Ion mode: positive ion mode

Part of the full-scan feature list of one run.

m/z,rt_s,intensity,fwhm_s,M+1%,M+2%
660.481,717,1.9e1,5,-,-
621.398,717,8.1e0,4,-,-
241.885,717,1.7e1,10,-,-
145.949,717,1.3e1,5,-,-
616.459,718,2.8e1,5,39,-
529.257,718,1.2e1,3,-,-
572.431,718,4.9e1,6,-,-
665.440,718,9.1e0,4,-,-
586.451,719,1.0e1,6,-,-
137.966,719,9.1e0,8,-,-
258.885,719,6.1e0,5,-,-
144.984,719,1.1e1,5,-,-
182.187,719,8.1e0,6,-,-
577.384,721,1.1e1,5,-,-
156.989,721,7.8e0,9,-,-
141.957,721,4.0e1,8,-,-
114.010,721,6.1e0,4,-,-
100.015,722,1.1e1,9,-,-
112.960,722,9.2e0,4,-,-
468.384,723,5.7e1,4,-,-
489.343,723,4.6e1,4,38,-
498.392,723,3.1e1,8,42,-
165.985,723,1.5e1,9,-,-
125.972,723,9.1e0,3,-,-
243.879,723,1.3e1,5,-,-
467.357,724,3.5e1,5,-,-
111.523,724,3.3e1,4,-,-
446.310,724,2.0e1,5,-,-
142.992,724,1.3e1,6,-,-
352.305,724,1.9e1,5,-,-
454.367,725,5.5e1,4,-,-
140.998,725,2.4e1,12,-,-
313.242,725,5.4e1,4,-,-
291.256,725,4.5e1,3,-,-
184.989,725,3.5e1,5,-,-
415.311,725,2.4e1,6,-,-
261.219,725,1.0e1,4,-,-
130.012,726,1.0e1,5,-,-
145.951,727,8.1e0,3,-,-
186.960,727,2.4e1,4,-,-
